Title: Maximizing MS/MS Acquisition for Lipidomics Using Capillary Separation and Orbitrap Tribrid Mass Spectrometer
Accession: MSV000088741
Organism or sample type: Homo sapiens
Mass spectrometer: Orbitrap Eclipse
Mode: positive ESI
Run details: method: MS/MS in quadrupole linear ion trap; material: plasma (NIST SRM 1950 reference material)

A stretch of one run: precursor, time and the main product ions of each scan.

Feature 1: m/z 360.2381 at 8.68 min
strong (>30%): 102.1161 123.1060 216.1181
medium (5-30%): 61.9090 73.0520 80.9881 84.0321 99.0561 128.1440 142.1040 145.9771 159.0441 163.0330 163.9540 176.0200 184.0540 220.0380 260.0920

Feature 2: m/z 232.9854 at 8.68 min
strong (>30%): 56.9001 82.8860 96.9420 105.0200 153.0120 173.1681 177.0031 191.0661 205.0360 215.0410
medium (5-30%): 59.0240 120.9851 133.1690 145.0741 149.0791 158.9691 174.9930 187.0440

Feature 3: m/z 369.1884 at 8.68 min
strong (>30%): 149.0500 166.9830 299.0620 327.0490 369.1870
medium (5-30%): 91.0120 96.9660 105.0311 123.0700 225.1280 230.9790 232.9810 281.0910 282.9510 300.9260
weak (<5%): 73.0251 174.9760 301.3600

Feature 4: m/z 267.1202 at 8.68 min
strong (>30%): 80.9230 82.9570
medium (5-30%): 56.9870 84.9740 90.9341 99.0710 121.0890 123.1030 133.0850 140.9010 149.0010 179.0211 193.0561 198.9301 206.9970 209.0791 225.1110 248.9820

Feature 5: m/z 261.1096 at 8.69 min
strong (>30%): 134.9420
medium (5-30%): 57.0430 82.9390 119.9560 122.9780 143.0031 144.9761 160.0521 176.9050 202.9440 243.1400
weak (<5%): 93.0890 99.0691 121.1411 140.9081 160.9061 201.1000 219.2190

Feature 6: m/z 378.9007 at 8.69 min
strong (>30%): 80.9660 82.9060
medium (5-30%): 106.9850 123.1330 134.9680 142.9971 144.9950 175.0150 185.0490 198.8611 202.1200 203.0090 215.9750 242.8020 250.1141 253.0070 310.8890 321.0160

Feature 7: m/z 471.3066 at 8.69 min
strong (>30%): 102.1011 123.0551 216.0701 258.0760
medium (5-30%): 81.0411 85.0641 97.1290 103.1340 124.0441 176.0590 184.1720 201.1690 202.0971 203.1191 210.1630 241.9640 331.1241 372.2880

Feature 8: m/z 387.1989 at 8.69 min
strong (>30%): 80.9361 123.1301 135.0280 143.0420 191.0200 222.9780 224.9430 227.0480 250.9220 255.0540 329.0840
medium (5-30%): 91.0030 149.0280 183.0970 238.9940 245.9270 266.9810 270.9911

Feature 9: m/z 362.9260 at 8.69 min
strong (>30%): 91.0270 158.9321
medium (5-30%): 80.9400 226.9720 244.9650 302.9101 304.8810
weak (<5%): 56.9711 64.9441 82.9230 96.9880 102.0161 121.0511 123.0981 134.9980 148.9050 202.1040 269.1590

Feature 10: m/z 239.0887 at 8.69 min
strong (>30%): 56.9850 73.0160 89.0400 90.9441 123.0520 221.0401
medium (5-30%): 54.9340 80.9870 95.0950 105.0291 111.0541 121.0441 133.0730 149.1140 151.0460 163.0701 165.0040 179.0971

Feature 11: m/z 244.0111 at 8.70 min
strong (>30%): 54.9350 81.0011 83.0971 84.9930 86.9800 102.0800 103.0630 104.0890 144.1100 164.0760 226.1301
medium (5-30%): 57.0150 73.0461 123.0910 124.1320 159.9370 163.1591 180.1020

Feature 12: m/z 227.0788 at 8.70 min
strong (>30%): 55.0191 90.9631
medium (5-30%): 72.9751 83.0820
weak (<5%): 69.0881 84.9520 158.9121

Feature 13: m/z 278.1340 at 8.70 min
strong (>30%): 204.0280 206.1210 222.0300
medium (5-30%): 58.0180 80.9830 99.0920 123.1570 137.0150 142.0480 144.9970 161.9580 171.0540 202.0411 209.9190 216.1131 220.0420 236.2590 258.0091

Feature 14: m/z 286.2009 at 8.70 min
strong (>30%): 57.0371 80.9980 84.9761 86.0871 123.1200 226.0320 244.0670
medium (5-30%): 99.0571 102.0220 112.1110 145.0780 149.8730 160.0090 162.9420 164.0390 201.9980 214.0750 243.7531

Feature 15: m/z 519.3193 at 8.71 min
strong (>30%): 102.0520 123.0310 136.0780 298.9970 334.6790 371.1161 376.2601 383.1461 419.0860 419.4700 461.2260 483.2600
medium (5-30%): 100.0290 166.9841 184.2180 202.1390 281.0110 344.8740

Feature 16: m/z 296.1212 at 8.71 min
strong (>30%): 90.9820 226.0681 253.0271
medium (5-30%): 72.9660 73.9690 80.9750 87.0160 91.9940 119.9801 133.0780 159.9121 209.9650 216.0670 221.1160 224.8900 225.2301 227.0740 227.8960

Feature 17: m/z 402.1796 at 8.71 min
strong (>30%): 80.9820 91.0000 98.9700 123.0750 149.0011 221.0231 222.0440 225.0290 226.0950 240.1750 266.9580 296.1180
medium (5-30%): 82.8730 100.0321 197.0161 208.8611 287.0800 300.0270

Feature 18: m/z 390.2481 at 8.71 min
strong (>30%): 102.0960 123.1401 202.1150 246.2231 248.9630 290.1671
medium (5-30%): 81.0270 99.0290 145.0530 163.9931 165.1781 184.0870 189.0420 209.8810 250.0031 285.2461 346.1940 372.1190

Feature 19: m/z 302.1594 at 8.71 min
strong (>30%): 102.0360 123.1230
medium (5-30%): 57.9610 61.9301 80.9790 99.0910 162.0970 176.0701 202.0930
weak (<5%): 56.9670 84.0920 84.9810 86.0270 95.0510 140.0750 145.0500 184.2121 213.0820

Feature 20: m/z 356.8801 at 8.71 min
strong (>30%): 80.9731 90.9211 123.0531 143.0661 159.0040 202.0250 216.0771 220.9290 250.0311 288.9110 298.9670
medium (5-30%): 72.9940 82.9430 105.0061 240.8750 286.9840 302.9660 324.1761

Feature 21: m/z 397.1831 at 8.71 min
strong (>30%): 135.0170 203.0570
medium (5-30%): 80.9470 90.9401 123.0620 208.9740 217.1290 220.9991 222.9931 242.9110 261.0190 270.9290 282.9100 329.1451 336.8430 338.7870 339.1721 379.0291

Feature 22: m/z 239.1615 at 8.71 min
strong (>30%): 44.9081 57.0080 72.9630 89.0171 91.0780 95.0980 105.0430 109.1340 123.0270 220.9910
medium (5-30%): 64.8850 69.0191 80.9240 99.0541 111.0530 133.0540 165.0020 183.1860

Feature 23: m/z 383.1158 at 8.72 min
strong (>30%): 203.1490
medium (5-30%): 80.9280 83.0360 134.9981 164.0291 188.9700 216.0210 241.9950 266.9211 286.8130 325.0600
weak (<5%): 165.0300 209.0130 245.0160 247.0480 268.8450 315.2600 322.9580

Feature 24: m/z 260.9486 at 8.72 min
strong (>30%): 80.8690 134.9800
medium (5-30%): 82.9260 120.0760 176.9521 201.0440 203.1040
weak (<5%): 62.9501 90.9960 104.9690 133.1520 142.9580 144.9870 149.0860 159.9490 216.9191 218.9391 242.8690

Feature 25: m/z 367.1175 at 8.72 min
strong (>30%): 81.0030 104.9710 187.0500 190.9841 203.0990 225.9971 244.0231 248.9830
medium (5-30%): 82.9440 84.9271 90.9390 123.1490 134.9330 231.0100 240.9261 270.9650 306.9360 308.9081

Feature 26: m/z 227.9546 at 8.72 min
strong (>30%): 54.9610 56.0280 83.0430 90.9071 91.8860 145.0230 200.1040
medium (5-30%): 56.9981 59.9601 73.8880 81.0941 86.9520 88.1241 95.0960 98.9921 123.0790 128.1350 210.1481

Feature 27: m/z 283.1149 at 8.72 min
strong (>30%): 88.0900 142.0621
medium (5-30%): 54.9050

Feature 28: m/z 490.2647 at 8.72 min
strong (>30%): 102.1251 123.0960 246.0741
medium (5-30%): 80.9690 82.9380 99.0230 145.0100 187.9610 189.0851 202.1811 228.2201 256.7880 312.8511 348.9320 390.1530 404.0950 418.4100 420.0190

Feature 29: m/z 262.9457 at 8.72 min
strong (>30%): 80.9650 82.9041 135.0151 203.0360 220.9960
medium (5-30%): 64.9730 99.0700 122.0740 133.0241 144.9380 147.0000 162.9021 164.0081 164.9980 202.0621 205.0810 217.0080 244.9930

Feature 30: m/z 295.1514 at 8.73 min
strong (>30%): 90.9751 158.9590 225.0681
medium (5-30%): 56.9271 72.9980 80.9840 84.0561 85.0731 102.1360 123.1151 143.0660 144.9901 202.1201 216.1780 227.0291
weak (<5%): 82.9790 99.0880 221.1430
